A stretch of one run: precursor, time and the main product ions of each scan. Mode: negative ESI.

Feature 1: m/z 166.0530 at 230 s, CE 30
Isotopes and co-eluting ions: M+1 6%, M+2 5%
(79.9574, 100%)

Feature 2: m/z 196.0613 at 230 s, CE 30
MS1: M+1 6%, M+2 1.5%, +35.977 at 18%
(59.0141, 28%)  (79.9567, 99%)  (80.9675, 100%)

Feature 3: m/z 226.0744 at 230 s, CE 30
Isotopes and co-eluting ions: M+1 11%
(59.0138, 93%)  (79.9569, 36%)  (106.9798, 2%)  (152.0377, 100%)

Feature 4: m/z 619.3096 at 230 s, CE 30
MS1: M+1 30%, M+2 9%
(187.0852, 2%)  (284.9545, 1%)  (494.2692, 2%)  (494.2973, 1%)  (531.2524, 7%)  (538.2995, 1%)  (575.2849, 36%)  (575.3318, 1%)  (592.3768, 1%)  (592.4016, 5%)
(601.3144, 3%)  (619.3118, 100%)

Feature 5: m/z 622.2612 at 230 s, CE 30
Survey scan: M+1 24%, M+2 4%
(256.0952, 8%)  (295.9804, 21%)  (475.2272, 18%)  (506.2083, 28%)  (562.2523, 27%)  (578.3094, 12%)  (622.2655, 100%)

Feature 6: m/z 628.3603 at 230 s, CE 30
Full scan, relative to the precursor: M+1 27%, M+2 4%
(244.1328, 1%)  (300.1619, 2%)  (598.3555, 13%)  (610.3533, 2%)  (628.3639, 100%)

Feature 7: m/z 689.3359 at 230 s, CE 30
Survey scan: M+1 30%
(89.0230, 2%)  (152.9965, 5%)  (235.0871, 9%)  (291.1852, 10%)  (291.2078, 7%)  (397.1328, 59%)  (415.1380, 100%)  (435.2445, 13%)  (522.2833, 72%)  (629.2623, 5%)
(647.3058, 36%)  (647.3236, 62%)

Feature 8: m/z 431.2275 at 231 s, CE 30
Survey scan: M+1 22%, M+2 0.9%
(59.0109, 11%)  (87.0575, 18%)  (114.0525, 15%)  (186.1223, 26%)  (228.1047, 62%)  (299.2100, 17%)  (343.1951, 49%)  (387.2276, 19%)  (431.2240, 100%)

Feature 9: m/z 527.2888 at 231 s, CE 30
(152.9938, 100%)  (216.9959, 99%)  (438.2961, 56%)  (440.2712, 85%)  (440.2872, 28%)  (456.2339, 86%)  (527.2866, 62%)

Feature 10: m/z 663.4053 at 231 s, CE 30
(436.9882, 62%)  (598.3500, 73%)  (628.3596, 75%)  (628.3749, 67%)  (636.3860, 15%)  (663.4116, 100%)

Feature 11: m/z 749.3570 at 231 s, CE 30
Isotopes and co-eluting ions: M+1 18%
(291.1961, 16%)  (397.1232, 21%)  (397.1416, 8%)  (415.1410, 100%)  (689.3237, 17%)

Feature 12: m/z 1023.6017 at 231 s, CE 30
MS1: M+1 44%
(769.3633, 20%)  (769.3905, 59%)  (795.3960, 100%)

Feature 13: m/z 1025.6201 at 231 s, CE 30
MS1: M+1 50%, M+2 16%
(541.1570, 1%)  (541.1805, 3%)  (559.1833, 2%)  (769.3302, 1%)  (769.3574, 1%)  (769.3911, 4%)  (787.4113, 8%)  (797.4187, 6%)  (815.4017, 1%)  (1025.6161, 100%)

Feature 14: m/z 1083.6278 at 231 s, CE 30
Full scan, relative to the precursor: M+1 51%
(795.4039, 2%)  (1023.5308, 6%)  (1023.6104, 100%)  (1023.6978, 3%)  (1023.7134, 6%)  (1025.6318, 9%)

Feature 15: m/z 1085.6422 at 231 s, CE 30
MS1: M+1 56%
(541.1827, 2%)  (769.4064, 2%)  (787.3986, 1%)  (797.4028, 2%)  (815.4271, 2%)  (1023.6153, 2%)  (1025.6243, 100%)

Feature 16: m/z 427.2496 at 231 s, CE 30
(59.0157, 11%)  (203.0219, 10%)  (227.1400, 73%)  (383.2138, 34%)  (427.2529, 100%)

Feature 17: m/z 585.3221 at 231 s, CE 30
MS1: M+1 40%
(555.3116, 26%)  (585.3209, 100%)

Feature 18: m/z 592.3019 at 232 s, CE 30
(256.0817, 4%)  (532.2842, 100%)

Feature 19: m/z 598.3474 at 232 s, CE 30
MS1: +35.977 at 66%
(571.3215, 100%)

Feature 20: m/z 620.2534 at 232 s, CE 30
(59.0125, 1%)  (182.0470, 1%)  (256.0891, 5%)  (295.9855, 19%)  (532.2769, 4%)  (552.3130, 11%)  (557.3373, 11%)  (560.2730, 7%)  (575.2835, 10%)  (576.2974, 100%)
(593.4185, 14%)  (620.2486, 41%)

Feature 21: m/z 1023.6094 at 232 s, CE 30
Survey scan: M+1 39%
(397.1332, 1%)  (541.1659, 1%)  (559.1824, 2%)  (769.3399, 2%)  (769.3847, 10%)  (769.4069, 2%)  (787.3999, 4%)  (795.3918, 3%)  (795.4069, 1%)  (795.4254, 3%)
(797.4197, 6%)  (1023.6155, 100%)

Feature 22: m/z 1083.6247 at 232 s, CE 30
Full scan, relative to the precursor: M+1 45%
(541.1712, 1%)  (769.3652, 3%)  (787.3940, 2%)  (795.4071, 2%)  (1023.6141, 100%)

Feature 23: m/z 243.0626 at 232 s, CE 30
(100.9352, 100%)

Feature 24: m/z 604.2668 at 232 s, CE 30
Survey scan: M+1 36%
(152.0459, 3%)  (261.9972, 6%)  (280.0051, 16%)  (418.9453, 10%)  (423.2720, 15%)  (533.2355, 22%)  (541.3201, 17%)  (544.2462, 100%)

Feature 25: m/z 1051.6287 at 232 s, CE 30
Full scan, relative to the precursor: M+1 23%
(1051.6405, 100%)

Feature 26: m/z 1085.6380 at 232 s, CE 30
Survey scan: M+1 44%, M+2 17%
(769.3586, 4%)  (769.3904, 1%)  (787.4064, 1%)  (797.3856, 1%)  (797.4164, 2%)  (1025.6254, 100%)  (1025.7336, 2%)

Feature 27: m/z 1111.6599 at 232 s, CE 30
(136.9921, 2%)  (1025.6230, 32%)  (1051.6328, 100%)  (1051.6687, 11%)  (1051.6903, 12%)

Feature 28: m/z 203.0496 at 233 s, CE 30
(59.0147, 100%)  (62.9939, 4%)  (115.0445, 2%)

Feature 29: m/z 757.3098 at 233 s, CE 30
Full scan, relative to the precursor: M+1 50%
(413.0250, 4%)  (431.0232, 49%)  (637.2824, 19%)  (697.2662, 55%)  (697.2811, 100%)  (697.3168, 25%)  (697.3631, 15%)

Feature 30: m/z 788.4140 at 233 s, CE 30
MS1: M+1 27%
(663.2476, 5%)  (788.4128, 100%)

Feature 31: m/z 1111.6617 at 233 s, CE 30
(797.4183, 7%)  (1051.5785, 5%)  (1051.6361, 100%)

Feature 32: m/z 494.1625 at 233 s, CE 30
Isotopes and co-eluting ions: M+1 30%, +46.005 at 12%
(89.0210, 18%)  (116.0281, 31%)  (143.0431, 58%)  (143.0528, 12%)  (387.2269, 47%)  (431.2532, 100%)

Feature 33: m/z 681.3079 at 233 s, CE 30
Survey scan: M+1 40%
(136.9922, 2%)  (415.0554, 2%)  (459.2318, 2%)  (461.2519, 2%)  (565.2683, 3%)  (599.2688, 2%)  (599.3142, 100%)  (599.4131, 4%)  (621.2858, 20%)  (621.3110, 9%)
(681.3126, 15%)

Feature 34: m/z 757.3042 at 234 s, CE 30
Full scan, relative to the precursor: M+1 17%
(136.9905, 3%)  (250.9706, 4%)  (371.0121, 9%)  (413.0137, 4%)  (431.0167, 46%)  (431.0382, 13%)  (581.2282, 6%)  (637.2632, 26%)  (697.2815, 100%)  (697.3375, 5%)
(739.3558, 5%)

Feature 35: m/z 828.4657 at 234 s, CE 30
(798.4452, 4%)  (798.4949, 11%)  (828.4779, 100%)

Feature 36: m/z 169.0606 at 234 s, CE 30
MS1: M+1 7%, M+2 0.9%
(96.9589, 100%)

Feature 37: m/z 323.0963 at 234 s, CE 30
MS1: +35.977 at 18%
(59.0130, 100%)

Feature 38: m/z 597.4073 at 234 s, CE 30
(152.9932, 55%)  (241.0117, 84%)  (258.1383, 18%)  (281.2424, 100%)  (315.0509, 36%)  (417.2537, 46%)  (595.4199, 27%)

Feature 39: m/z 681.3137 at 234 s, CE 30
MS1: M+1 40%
(136.9831, 4%)  (280.9958, 1%)  (337.0027, 7%)  (355.0295, 16%)  (461.2383, 2%)  (547.2329, 2%)  (565.2617, 7%)  (597.3140, 2%)  (599.3199, 100%)  (599.3602, 12%)
(621.2769, 9%)  (621.2975, 25%)  (654.3854, 6%)  (681.3121, 26%)

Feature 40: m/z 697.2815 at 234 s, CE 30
(370.9972, 7%)  (413.0109, 21%)  (431.0239, 100%)  (540.2598, 40%)  (599.3169, 34%)

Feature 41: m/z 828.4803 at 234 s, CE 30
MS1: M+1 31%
(754.5626, 2%)  (766.7364, 2%)  (798.4647, 5%)  (798.4883, 3%)  (810.7043, 1%)  (825.8453, 3%)  (828.4814, 100%)

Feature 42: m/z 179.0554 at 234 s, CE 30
(59.0154, 100%)  (66.0004, 19%)

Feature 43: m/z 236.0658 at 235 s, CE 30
(42.0017, 14%)  (61.9886, 100%)

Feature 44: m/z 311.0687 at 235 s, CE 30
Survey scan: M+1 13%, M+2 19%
(61.9888, 100%)

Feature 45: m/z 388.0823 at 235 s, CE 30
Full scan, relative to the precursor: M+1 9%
(59.0144, 14%)  (61.9894, 19%)  (89.0243, 17%)  (119.0326, 100%)  (179.0591, 63%)  (300.2131, 41%)

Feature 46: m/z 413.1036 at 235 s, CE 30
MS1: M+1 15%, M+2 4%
(61.9884, 100%)  (89.0249, 2%)  (119.0358, 2%)  (161.0450, 1%)

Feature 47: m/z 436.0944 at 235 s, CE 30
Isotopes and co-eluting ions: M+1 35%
(61.9899, 5%)  (100.0397, 2%)  (319.0836, 36%)  (346.0927, 100%)

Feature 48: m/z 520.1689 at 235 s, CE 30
(161.0378, 20%)  (169.0662, 100%)  (179.0520, 62%)

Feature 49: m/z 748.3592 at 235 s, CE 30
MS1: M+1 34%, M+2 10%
(61.9902, 25%)  (398.1388, 59%)  (685.3281, 100%)  (685.3491, 31%)  (748.3676, 72%)

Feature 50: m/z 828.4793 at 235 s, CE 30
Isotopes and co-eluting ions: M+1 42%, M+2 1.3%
(798.4456, 7%)  (798.4773, 8%)  (798.4999, 2%)  (828.4708, 100%)

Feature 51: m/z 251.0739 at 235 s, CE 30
(59.0175, 18%)  (61.9882, 97%)  (111.0166, 27%)  (126.0501, 6%)  (180.0711, 100%)

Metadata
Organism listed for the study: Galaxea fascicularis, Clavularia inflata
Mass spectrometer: ABI Sciex 6600 TripleTOF
Treatment: control (27 °C)
Material: whole coral holobiont
Method: HILIC, negative mode
Time: 72 h
Sample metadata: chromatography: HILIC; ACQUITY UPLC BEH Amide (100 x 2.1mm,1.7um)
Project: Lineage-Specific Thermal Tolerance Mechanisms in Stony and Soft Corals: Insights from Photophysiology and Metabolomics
